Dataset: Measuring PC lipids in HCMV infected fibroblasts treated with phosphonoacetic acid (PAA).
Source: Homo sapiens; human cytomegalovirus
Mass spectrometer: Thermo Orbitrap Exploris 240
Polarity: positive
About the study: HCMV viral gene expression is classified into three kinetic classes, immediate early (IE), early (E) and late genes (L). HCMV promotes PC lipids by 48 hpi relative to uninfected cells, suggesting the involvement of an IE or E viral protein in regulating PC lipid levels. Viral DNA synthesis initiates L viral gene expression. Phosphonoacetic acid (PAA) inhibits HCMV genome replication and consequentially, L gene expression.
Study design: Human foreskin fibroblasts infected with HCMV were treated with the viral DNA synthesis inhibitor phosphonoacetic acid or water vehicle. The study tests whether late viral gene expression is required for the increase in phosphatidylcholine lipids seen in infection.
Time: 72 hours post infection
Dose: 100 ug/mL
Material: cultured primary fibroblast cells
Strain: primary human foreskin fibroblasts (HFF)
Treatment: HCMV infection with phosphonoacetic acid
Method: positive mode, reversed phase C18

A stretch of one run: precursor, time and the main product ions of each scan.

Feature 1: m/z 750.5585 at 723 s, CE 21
strong (>30%): 750.5582 88.1120

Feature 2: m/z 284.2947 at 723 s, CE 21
strong (>30%): 284.2946
weak (<5%): 284.0557

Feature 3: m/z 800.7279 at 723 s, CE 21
strong (>30%): 102.1277
medium (5-30%): 800.7291 85.1013

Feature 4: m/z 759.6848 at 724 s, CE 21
strong (>30%): 759.6838 416.0357 359.0292 355.0700 341.0183 300.0637 299.0619 281.0514 221.0849 184.0731 149.0449
medium (5-30%): 549.1976 505.1022 503.1062 430.0898 429.0908 415.0360 360.0268 342.0184 301.0603 287.1723 282.0515 225.0422 182.8662 168.9931 158.8737 107.9029 82.0991

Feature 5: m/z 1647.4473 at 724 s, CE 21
strong (>30%): 1647.4475
medium (5-30%): 429.0887 359.0276 355.0699 341.0176 299.0622 281.0510 239.0950 225.0428 221.0843
weak (<5%): 1630.4315 1320.4547 503.1075 430.0890 416.0355 415.0372 400.9852 369.1209 360.0296 356.0699 344.9763 342.0169 341.6471 300.0626 295.1024 285.0095 222.0850 207.0324

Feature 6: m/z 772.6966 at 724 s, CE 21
strong (>30%): 772.6937 486.0591 221.0848
medium (5-30%): 680.6466 339.3925 306.1901 264.7560

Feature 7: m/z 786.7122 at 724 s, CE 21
strong (>30%): 184.0733 88.1121
medium (5-30%): 786.7102

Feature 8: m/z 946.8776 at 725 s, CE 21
strong (>30%): 946.8787 102.1277

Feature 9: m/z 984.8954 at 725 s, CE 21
strong (>30%): 984.8973
medium (5-30%): 184.0735
weak (<5%): 594.2086 446.4448 352.8260 327.1505 121.0344

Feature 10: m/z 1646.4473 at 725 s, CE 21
strong (>30%): 1646.4487
medium (5-30%): 429.0880 359.0286 355.0709 341.0185 299.0620 281.0514 239.0952 225.0430 221.0843
weak (<5%): 651.1312 551.5981 503.1068 469.0039 348.9001 321.9335 321.7352 295.1035 242.2450

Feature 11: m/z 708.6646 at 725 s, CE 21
strong (>30%): 514.9803 203.0853 102.1280
medium (5-30%): 683.3458 509.6745 483.1832 312.2772 259.9498 235.0644 145.0657 96.9219

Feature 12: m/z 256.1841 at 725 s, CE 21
strong (>30%): 256.1840
weak (<5%): 194.0093 125.1073 88.0756

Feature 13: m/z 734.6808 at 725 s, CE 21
strong (>30%): 734.6837 184.0736
medium (5-30%): 575.1669 478.6502 469.3942 260.2145 180.2318 171.9679 161.1304 85.0602 79.9500

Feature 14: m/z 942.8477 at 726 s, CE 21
strong (>30%): 942.8514
weak (<5%): 641.1046 619.1514 484.5902 331.8773 129.1524

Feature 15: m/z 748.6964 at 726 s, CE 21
strong (>30%): 748.6952 445.2159 380.2636 379.2632 354.7480 221.8234 112.0101 88.1123

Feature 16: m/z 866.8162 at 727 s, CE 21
strong (>30%): 866.8172
weak (<5%): 376.7748 208.8162 158.8149

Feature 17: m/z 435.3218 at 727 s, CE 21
strong (>30%): 435.3244 359.0217 124.8448 113.0045
medium (5-30%): 199.0401 186.9512

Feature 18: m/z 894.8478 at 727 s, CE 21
strong (>30%): 894.8499
weak (<5%): 471.3786 361.3280 166.0314 165.0903 138.1374 137.0022 109.8843 102.1276

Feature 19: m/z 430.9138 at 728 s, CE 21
strong (>30%): 158.9640
medium (5-30%): 430.9153 203.0851 64.9775 60.0808
weak (<5%): 141.0983 98.9841

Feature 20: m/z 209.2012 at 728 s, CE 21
strong (>30%): 209.2010
weak (<5%): 167.0339 149.0233

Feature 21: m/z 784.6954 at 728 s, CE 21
strong (>30%): 784.6923 545.1196 454.4315 230.1476 184.0730 183.0955 175.9866 102.1278 99.9701 83.0125

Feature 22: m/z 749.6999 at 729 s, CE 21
strong (>30%): 88.1120

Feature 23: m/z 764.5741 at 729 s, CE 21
strong (>30%): 764.5740 102.1277

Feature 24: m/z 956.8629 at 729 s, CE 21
strong (>30%): 647.9339 511.3983 184.0735 158.9641

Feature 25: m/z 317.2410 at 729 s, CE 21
strong (>30%): 102.1277
medium (5-30%): 263.2185 247.1662 215.9088 108.8925 96.0839 70.0256

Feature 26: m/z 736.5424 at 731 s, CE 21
strong (>30%): 736.5420
medium (5-30%): 663.4547 607.3915 551.3290 495.2665 202.0887
weak (<5%): 615.5218 526.6163 519.7927 373.8078 184.9265 142.1586

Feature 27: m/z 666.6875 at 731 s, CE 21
strong (>30%): 102.1277
medium (5-30%): 666.6881 565.5674 554.3393
weak (<5%): 619.1588 606.9328 599.4996 561.0947 542.2037 497.2696 420.7750 370.1586 335.3362 240.0653 214.0984 195.0692 124.0634 90.0929

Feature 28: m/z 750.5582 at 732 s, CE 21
strong (>30%): 750.5582 88.1120

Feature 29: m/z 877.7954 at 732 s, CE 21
strong (>30%): 877.8022 578.5219
medium (5-30%): 604.5368 603.5316 577.5187
weak (<5%): 579.5249 414.9079 387.1435 265.2513 249.8071 111.1164 111.1116 109.1013

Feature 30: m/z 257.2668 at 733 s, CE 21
strong (>30%): 257.2669
weak (<5%): 238.7810 196.0056 195.0127 135.1166 83.0317 53.0232

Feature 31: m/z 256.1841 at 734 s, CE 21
strong (>30%): 256.1840
medium (5-30%): 194.0093
weak (<5%): 125.1072 88.0757

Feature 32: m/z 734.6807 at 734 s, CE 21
strong (>30%): 734.6799 600.4777 184.0734 96.1349

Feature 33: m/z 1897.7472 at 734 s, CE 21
strong (>30%): 1273.1625 1272.1588 648.5769 647.5732
medium (5-30%): 1274.1663 279.2292
weak (<5%): 369.3497

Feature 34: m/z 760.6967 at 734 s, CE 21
strong (>30%): 760.6969 184.0734
medium (5-30%): 659.5279 505.1040 431.0839 417.0343 361.0248 360.0294 301.0594 299.0612 283.0484 281.0518 242.9759 149.0452 89.0601 80.9481
weak (<5%): 234.2299

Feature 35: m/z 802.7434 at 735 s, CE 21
strong (>30%): 413.2659 102.1277
medium (5-30%): 802.7452
weak (<5%): 184.0733 85.1013

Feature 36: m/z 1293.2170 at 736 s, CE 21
strong (>30%): 369.3516
medium (5-30%): 668.6345
weak (<5%): 370.3539 161.1324 147.1169

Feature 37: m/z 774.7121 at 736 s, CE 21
strong (>30%): 774.7150 463.5359 396.7353 384.4214 280.8341 242.1916 239.8505 205.2370 203.0707 196.8951 163.1542 105.8496

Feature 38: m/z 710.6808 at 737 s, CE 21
strong (>30%): 710.6785 666.9435 624.8734 564.5504 530.6823 442.7008 356.9904 334.7407 118.9641

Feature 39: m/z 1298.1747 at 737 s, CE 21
strong (>30%): 673.5892
medium (5-30%): 1298.1729 674.5925 647.5742 305.2449

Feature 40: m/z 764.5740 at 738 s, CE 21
strong (>30%): 764.5739 102.1277

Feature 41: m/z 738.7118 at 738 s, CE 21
strong (>30%): 88.1120

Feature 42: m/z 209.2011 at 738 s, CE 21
strong (>30%): 209.2010
medium (5-30%): 149.0232
weak (<5%): 167.0338

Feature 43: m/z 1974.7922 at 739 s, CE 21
strong (>30%): 674.5924 673.5890
medium (5-30%): 1325.1937 1324.1882 305.2452

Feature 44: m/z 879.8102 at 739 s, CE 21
strong (>30%): 879.8118 579.5250
medium (5-30%): 606.5439 605.5402 604.5376 580.5276 578.5208 577.5164
weak (<5%): 862.7850 640.0841 608.5582 607.5577 576.5079 404.3973 321.0099 266.2549 149.1324 109.1010 102.1275 97.1011 95.0853

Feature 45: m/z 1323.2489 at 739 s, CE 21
strong (>30%): 673.5889
medium (5-30%): 370.3548 305.2449
weak (<5%): 369.3514

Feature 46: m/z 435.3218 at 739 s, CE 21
strong (>30%): 435.3248 98.9842 73.1010 54.9875
medium (5-30%): 180.1348 145.0058 114.9563 107.0364 51.0661

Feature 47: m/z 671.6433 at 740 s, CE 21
strong (>30%): 372.3595 371.3588 370.3538
medium (5-30%): 474.4930 362.4057 283.0751 278.1767 211.0740 139.0360

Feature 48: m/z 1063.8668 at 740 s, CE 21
strong (>30%): 413.2661
weak (<5%): 414.2700

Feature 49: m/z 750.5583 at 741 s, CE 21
strong (>30%): 750.5572 88.1120

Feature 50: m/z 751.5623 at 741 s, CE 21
strong (>30%): 751.5605 88.1120
medium (5-30%): 89.1154
weak (<5%): 102.1276

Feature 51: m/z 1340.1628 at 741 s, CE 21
strong (>30%): 690.5687 689.5624
medium (5-30%): 1146.0804 999.1388 974.4861 740.9457 729.0265 501.2482 464.9284 463.6693 404.4492 294.1552 287.7835 166.8411 157.1782
